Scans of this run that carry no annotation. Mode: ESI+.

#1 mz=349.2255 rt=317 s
m/z,I
93.040,2
125.033,2
135.059,3
153.105,2
176.139,2
291.222,2
319.215,2
347.210,5
349.225,100

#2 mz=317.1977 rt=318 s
m/z,I
81.040,6
91.026,4
93.040,5
95.060,4
97.075,6
105.045,4
123.055,9
123.092,4
133.075,5
135.059,6
147.093,4
151.124,4
179.125,15
185.090,4
207.073,5
245.091,5
317.198,100

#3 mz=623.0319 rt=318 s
m/z,I
289.931,5
331.945,9
351.951,7
393.965,13
413.970,10
415.967,13
455.983,15
457.976,4
475.988,19
477.984,29
540.004,84
541.007,9
558.015,24
623.032,100

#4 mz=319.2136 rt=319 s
m/z,I
79.024,5
81.039,6
105.042,11
109.038,9
119.062,8
123.055,36
130.973,5
135.055,23
137.071,9
149.071,7
171.057,5
173.121,5
177.107,7
179.124,81
265.166,27
276.300,5
277.173,6
303.222,13
317.198,47
319.212,100

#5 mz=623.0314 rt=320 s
m/z,I
289.928,6
331.944,8
351.952,6
393.965,13
395.960,4
413.970,9
415.966,13
455.982,12
457.980,5
475.989,17
477.985,30
540.003,87
541.008,9
558.014,26
623.031,100

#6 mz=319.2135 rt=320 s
m/z,I
95.057,3
109.040,3
121.074,6
123.054,18
124.060,4
135.056,9
136.057,3
137.074,7
149.071,4
179.123,49
180.124,3
191.124,4
241.057,3
259.073,8
261.202,4
265.166,17
293.064,3
315.136,4
317.194,8
319.214,100

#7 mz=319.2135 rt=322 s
m/z,I
81.039,1
93.040,1
109.037,1
109.074,1
119.060,1
123.055,4
131.059,1
133.078,1
135.056,1
135.095,1
150.116,1
168.026,1
169.031,2
177.108,2
179.122,8
185.030,1
187.047,2
187.126,1
188.051,1
223.046,3
224.041,1
241.059,4
242.065,2
257.089,1
259.072,4
260.070,1
265.164,2
319.214,100

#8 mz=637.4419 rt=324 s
m/z,I
109.075,4
191.122,4
212.111,3
243.197,3
247.192,8
261.205,4
275.184,5
277.197,7
293.199,10
319.217,7
320.214,5
331.217,4
339.178,7
341.197,100
342.201,15
343.199,6
347.209,7
349.217,4
353.258,9
369.240,4
379.242,5
430.229,3
453.343,4
465.292,3
617.421,3
634.353,3
634.433,4
635.423,4

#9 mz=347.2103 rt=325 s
m/z,I
81.040,3
93.043,2
95.058,4
111.053,3
125.036,2
135.090,2
137.111,3
161.113,4
345.197,3
347.210,100

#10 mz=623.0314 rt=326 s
m/z,I
287.937,4
289.930,6
331.945,9
351.950,7
353.948,4
393.963,15
413.971,10
415.967,9
455.982,16
457.980,5
475.990,16
477.985,32
540.004,85
541.008,9
558.013,28
623.032,100

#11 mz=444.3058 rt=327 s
m/z,I
95.058,4
103.028,4
105.044,3
107.061,3
109.073,2
118.061,3
119.060,5
120.056,100
121.059,11
123.015,2
123.092,4
131.025,3
133.077,3
147.093,3
149.039,4
149.113,3
156.046,3
166.065,50
167.068,11
167.120,2
173.073,3
173.107,3
189.068,2
279.217,3
322.142,4
353.188,2
396.300,2
398.304,3

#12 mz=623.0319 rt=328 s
m/z,I
125.968,4
277.202,4
289.930,5
331.943,8
351.950,5
373.958,4
393.963,14
413.971,10
415.965,11
455.984,14
457.980,5
475.990,17
477.985,28
540.004,78
541.009,8
558.016,26
623.032,100

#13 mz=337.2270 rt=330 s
m/z,I
95.057,6
107.063,4
125.072,5
135.058,6
137.035,5
147.099,6
151.050,5
161.116,6
163.129,6
165.105,8
179.122,4
193.104,100
194.106,15
207.157,5
232.187,5
273.206,4
291.218,9
319.212,11
320.218,6
335.216,5
337.228,12

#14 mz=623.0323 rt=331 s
m/z,I
289.930,6
331.943,8
351.952,6
393.962,17
413.972,9
415.966,9
455.982,17
457.978,5
475.991,17
477.986,31
540.003,85
541.006,8
558.014,27
623.030,100

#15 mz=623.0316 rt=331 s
m/z,I
289.930,6
290.915,4
331.945,11
349.956,4
351.951,8
353.948,4
393.964,16
413.971,11
415.968,12
455.984,20
457.976,5
475.991,21
477.985,37
478.985,4
540.004,86
541.006,10
558.016,28
623.032,100

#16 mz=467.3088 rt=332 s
m/z,I
109.076,5
135.055,6
208.114,5
236.132,7
267.086,5
276.122,5
291.219,5
337.199,5
392.280,6
410.260,18
464.310,6
465.246,5
465.294,60
467.310,100

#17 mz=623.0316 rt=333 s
m/z,I
125.965,4
289.933,5
290.914,4
329.948,4
331.943,14
351.950,9
353.947,4
373.957,4
393.963,24
413.971,14
415.966,11
455.982,19
457.980,4
475.988,19
477.985,32
540.004,86
541.008,10
558.016,33
623.032,100

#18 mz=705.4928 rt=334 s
m/z,I
107.060,1
179.121,1
185.079,1
221.101,1
277.201,1
305.232,1
319.214,2
320.215,1
321.230,2
333.228,1
341.196,1
343.211,1
353.228,1
375.246,1
391.235,1
393.251,1
409.251,11
410.254,5
411.258,1
611.454,1
644.018,2
671.441,1
674.612,1
687.488,3
690.443,1
702.464,2
703.480,13
705.493,100

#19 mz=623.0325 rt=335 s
m/z,I
269.925,4
289.932,5
311.936,4
331.944,9
351.951,8
393.963,19
395.959,4
413.970,11
415.966,11
455.980,20
457.978,6
475.991,21
477.985,35
478.981,4
540.003,90
541.007,11
558.014,28
623.032,100

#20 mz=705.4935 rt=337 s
m/z,I
95.059,2
184.054,6
277.210,3
317.201,2
319.216,2
321.228,2
333.190,6
333.229,3
343.214,6
351.243,2
353.222,5
377.184,2
391.237,4
393.258,6
396.241,14
397.248,3
409.251,47
410.252,9
411.249,3
427.261,3
437.190,2
644.010,5
647.456,2
667.415,3
685.579,2
702.462,8
703.476,100
705.492,80

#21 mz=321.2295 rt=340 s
m/z,I
95.056,3
106.050,3
107.057,4
109.038,5
121.075,3
123.055,63
124.058,5
125.073,4
131.059,4
133.081,6
135.057,8
139.087,4
149.072,5
163.084,3
165.070,3
179.123,100
180.124,13
191.124,4
205.149,3
265.166,28
266.170,5
275.220,4
279.183,7
319.211,7
321.231,66

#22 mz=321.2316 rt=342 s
m/z,I
95.058,6
105.044,3
107.058,5
109.039,11
109.070,3
119.060,4
121.076,5
123.055,60
123.091,3
124.059,9
133.076,2
135.057,15
136.062,2
137.073,7
145.076,3
149.072,3
159.094,3
177.104,2
179.123,100
180.126,12
187.132,4
191.121,2
247.153,4
265.166,34
266.169,8
279.180,3
303.219,4
321.231,37

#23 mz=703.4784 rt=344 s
m/z,I
137.035,16
184.055,4
203.126,5
249.135,35
250.137,6
267.147,4
317.195,6
323.172,3
335.207,9
347.248,3
349.225,10
349.262,3
351.222,3
357.227,6
375.239,5
377.262,7
391.234,5
409.253,19
410.251,6
427.261,8
585.412,22
586.417,11
587.418,5
603.430,4
644.010,5
700.460,4
701.464,43
703.479,100

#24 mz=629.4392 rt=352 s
m/z,I
109.073,1
123.093,1
131.062,1
137.109,1
159.096,1
195.119,1
277.201,1
279.220,3
280.222,1
301.200,1
315.179,1
317.198,9
318.201,2
319.215,4
320.220,1
331.218,1
333.194,19
334.200,5
335.209,12
336.211,2
351.206,1
353.221,33
354.226,8
611.435,1
612.435,1
613.442,1
627.421,4
629.439,100

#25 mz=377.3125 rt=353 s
m/z,I
81.040,3
83.055,3
93.042,5
95.057,4
107.059,7
121.076,5
135.091,4
141.046,3
142.054,6
149.110,10
155.062,2
157.079,100
158.083,11
159.095,53
160.099,6
163.127,3
171.096,10
185.113,2
195.098,2
197.114,6
199.128,2
211.130,2
225.147,2
237.148,2
251.164,6
252.172,4
253.179,6
377.311,67

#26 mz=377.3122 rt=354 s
m/z,I
69.039,5
128.038,6
142.052,9
157.079,100
158.083,15
159.095,62
160.097,10
171.096,8
185.112,9
193.085,6
195.100,17
196.104,10
197.113,9
209.119,10
211.132,11
223.133,11
233.115,8
234.125,6
235.136,12
236.134,6
237.148,8
249.147,12
250.154,13
251.161,15
252.169,6
254.181,5
375.297,20
377.311,63

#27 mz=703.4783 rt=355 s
m/z,I
184.052,1
221.105,1
269.122,1
277.205,1
319.214,1
333.192,1
335.207,7
336.216,2
353.219,1
365.204,1
391.236,4
392.233,1
393.256,1
409.249,1
410.245,1
451.313,1
473.293,1
561.484,1
575.509,1
589.366,2
590.387,1
603.384,2
644.021,1
665.441,1
687.464,1
700.446,1
701.460,4
703.478,100

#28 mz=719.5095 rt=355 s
m/z,I
133.059,1
153.106,1
184.052,2
195.086,2
293.194,1
295.141,1
325.154,1
333.233,1
351.199,2
364.275,1
365.256,1
367.241,4
423.274,2
424.272,1
449.248,2
461.358,1
479.256,2
491.247,1
505.277,2
563.357,2
575.500,2
599.520,1
619.388,3
621.480,1
653.382,1
717.395,1
717.476,5
719.509,100

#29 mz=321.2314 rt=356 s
m/z,I
81.039,5
93.040,3
95.057,8
107.058,6
109.037,11
109.076,4
119.060,5
121.075,5
123.055,100
124.059,8
131.060,3
133.076,4
135.057,12
137.073,9
145.078,5
147.095,3
149.074,7
159.096,3
179.123,35
180.127,5
187.129,3
205.141,5
247.154,5
265.166,78
266.168,10
279.183,4
303.220,9
321.231,59

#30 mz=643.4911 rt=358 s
m/z,I
163.092,3
181.067,2
184.052,3
261.096,7
277.202,2
278.203,2
291.138,2
316.189,8
317.195,3
319.213,10
320.217,4
321.234,2
323.137,2
330.208,2
331.179,3
331.241,2
333.189,2
333.230,100
334.232,25
335.218,3
337.200,2
353.193,2
353.264,2
545.376,3
640.415,4
641.394,3
641.435,6

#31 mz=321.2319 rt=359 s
m/z,I
81.039,2
83.055,1
93.041,1
95.057,5
107.058,2
109.038,7
109.075,2
111.055,1
119.059,2
123.055,23
124.060,3
135.057,6
135.094,1
137.072,1
145.077,2
147.097,2
149.072,2
149.109,2
161.110,2
167.123,1
177.108,1
179.123,100
180.126,11
193.140,6
205.140,2
265.167,7
303.220,2
321.231,26

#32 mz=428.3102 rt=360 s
m/z,I
93.040,3
95.057,4
103.028,3
105.043,3
107.059,5
109.075,3
110.078,3
119.061,2
120.024,2
120.055,100
121.059,16
123.053,2
131.023,2
133.078,3
163.129,4
166.066,43
167.070,5
182.060,3
191.087,2
257.136,4
263.224,3
283.159,3
285.173,2
319.233,2
329.282,2
337.196,4
394.317,2
410.312,4

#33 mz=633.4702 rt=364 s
m/z,I
317.198,1
319.213,7
320.215,2
335.209,11
336.213,2
337.226,17
338.177,1
338.229,3
521.339,1
613.445,1
630.441,2
631.454,43
633.470,100

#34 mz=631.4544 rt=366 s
m/z,I
221.098,1
235.114,1
279.218,1
317.195,2
319.215,5
320.216,1
321.222,1
335.209,26
336.213,6
337.225,6
338.172,1
338.230,1
517.353,1
531.362,1
532.363,1
611.431,1
613.439,1
628.423,1
629.440,5
631.454,100

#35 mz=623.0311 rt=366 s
m/z,I
279.221,5
287.935,4
289.934,5
331.944,10
351.951,8
353.946,4
393.963,13
413.971,9
415.968,10
455.982,14
457.978,6
475.987,19
477.985,35
540.003,86
541.009,8
558.014,26
623.032,100

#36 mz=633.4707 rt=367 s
m/z,I
81.041,1
279.220,1
317.200,1
318.204,1
319.214,9
320.216,1
323.247,1
335.210,7
336.211,2
337.225,23
338.174,1
338.229,4
339.234,1
521.336,1
613.440,1
615.456,1
630.443,2
630.505,1
631.454,31
633.470,100

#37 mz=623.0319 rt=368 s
m/z,I
269.924,4
289.931,5
331.941,7
351.949,7
353.942,5
373.954,5
393.963,18
413.970,10
415.968,12
455.982,17
457.982,5
475.988,17
477.984,34
478.980,5
540.003,86
541.008,10
558.015,26
623.031,100

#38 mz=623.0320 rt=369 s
m/z,I
125.966,4
289.931,5
290.913,4
329.948,4
331.944,9
349.955,4
351.952,6
352.935,4
353.944,4
373.956,5
393.963,23
413.970,13
415.966,12
455.983,17
457.980,5
475.989,19
477.983,34
540.004,89
541.008,8
558.014,27
623.031,100

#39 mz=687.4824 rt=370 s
m/z,I
135.093,1
139.090,1
147.096,1
279.218,1
301.207,1
319.213,4
320.216,1
335.211,13
336.215,4
337.229,1
341.195,1
375.243,3
376.254,1
391.239,8
392.242,2
393.253,8
394.258,1
547.373,1
575.506,1
587.387,1
637.438,1
638.448,1
651.422,1
655.459,1
669.465,1
684.444,1
685.461,3
687.482,100

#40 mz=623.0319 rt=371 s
m/z,I
289.931,4
331.944,7
351.950,5
353.948,5
393.965,15
413.971,12
415.966,13
455.981,16
457.977,6
475.990,18
477.985,34
478.987,7
540.004,84
541.007,10
558.014,28
623.032,100

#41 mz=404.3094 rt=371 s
m/z,I
120.057,5
122.073,4
178.093,4
248.146,4
250.164,4
358.301,100
359.304,45
360.316,9
404.309,76

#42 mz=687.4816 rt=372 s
m/z,I
95.054,1
137.108,1
265.071,1
301.202,1
317.197,1
319.216,1
321.234,1
335.211,8
336.214,1
341.197,1
353.264,1
375.244,2
376.244,1
391.239,4
392.242,1
393.254,5
394.261,1
445.323,1
573.382,1
574.377,1
575.495,1
587.392,2
637.440,1
638.441,1
653.435,1
684.444,1
685.469,7
687.483,100

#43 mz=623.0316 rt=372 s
m/z,I
289.931,4
331.944,8
351.949,9
353.947,4
373.955,5
393.963,19
395.958,5
413.972,11
415.966,12
455.981,17
457.979,6
475.990,18
477.987,29
478.984,5
540.004,95
541.007,12
558.016,35
623.031,100

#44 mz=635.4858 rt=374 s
m/z,I
319.215,3
320.217,1
321.231,3
322.240,1
335.209,4
336.216,2
337.225,7
338.175,1
338.231,1
339.180,1
339.242,8
340.247,2
341.196,1
632.457,8
633.470,18
635.486,100

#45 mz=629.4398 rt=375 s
m/z,I
81.039,1
95.059,1
121.075,1
135.091,1
137.105,1
145.078,1
176.047,1
235.116,1
247.115,1
261.206,2
277.202,1
279.220,2
317.198,4
319.215,5
320.214,1
321.225,1
331.177,1
333.193,34
334.198,9
335.208,19
336.207,2
337.226,3
338.229,1
351.203,4
353.219,1
611.434,2
627.421,6
629.438,100

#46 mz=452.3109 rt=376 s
m/z,I
81.040,2
103.025,3
107.059,3
122.072,2
123.092,2
130.039,2
134.977,2
146.038,2
149.039,2
175.129,2
277.168,2
304.251,4
337.264,3
388.292,6
406.303,78
407.308,20
408.310,3
449.301,3
449.346,2
452.311,100

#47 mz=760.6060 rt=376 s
m/z,I
86.066,3
184.054,100
185.056,6
236.133,5
316.193,3
317.198,3
337.261,3
391.283,3
491.372,5
498.378,9
500.395,5
502.406,9
503.410,3
575.502,22
576.507,13
577.509,3
599.504,6
600.510,3
613.480,3
671.528,7
672.521,5
673.539,42
674.541,19
675.545,4
684.555,3
686.576,8
758.577,6
760.609,33

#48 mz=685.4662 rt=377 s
m/z,I
162.026,1
277.210,2
317.199,6
319.219,2
321.231,1
333.195,2
335.211,4
343.214,2
351.209,1
357.189,2
367.173,1
373.230,4
374.230,1
389.219,3
390.235,1
391.237,4
393.247,2
437.180,2
575.495,2
622.028,2
637.454,2
654.448,1
655.458,3
656.459,2
667.467,1
682.444,2
683.434,9
685.465,100

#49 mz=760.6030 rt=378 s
m/z,I
184.054,95
185.057,7
236.133,7
263.224,4
337.265,3
391.274,4
417.291,4
418.293,3
491.367,3
498.373,3
500.389,5
502.407,9
575.506,20
576.506,10
577.516,3
599.498,4
600.501,3
671.524,19
672.529,7
673.539,100
674.543,48
675.548,7
684.552,4
686.572,18
687.574,11
701.533,3
758.592,16
760.607,84

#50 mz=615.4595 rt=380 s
m/z,I
96.059,1
247.119,1
301.201,3
302.203,1
317.197,1
319.214,23
320.218,6
333.204,1
334.197,1
335.207,1
597.447,35
598.452,17
599.455,3
613.443,6
615.459,100

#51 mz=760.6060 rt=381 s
m/z,I
124.979,3
137.108,2
184.054,100
185.057,8
186.057,3
236.133,4
263.225,3
316.191,2
337.260,2
393.291,2
498.374,5
500.392,4
502.412,8
575.500,17
576.509,8
577.514,3
599.500,6
600.503,4
671.525,4
672.532,3
673.540,40
674.542,18
675.544,4
684.558,3
686.578,5
687.572,3
758.586,5
760.607,32

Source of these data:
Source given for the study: Several mushrooms species
Instrument: impact HD
Study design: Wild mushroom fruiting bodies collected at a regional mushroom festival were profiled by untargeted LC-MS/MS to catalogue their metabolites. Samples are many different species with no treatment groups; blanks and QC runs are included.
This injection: setting: wild collected, mushroom festival, rural; extract: methanol; material: mushroom fruiting body tissue
Data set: Mount Pisgah Mushrooms 2019 Samples
Tags: Mushrooms, Mount Pisgah
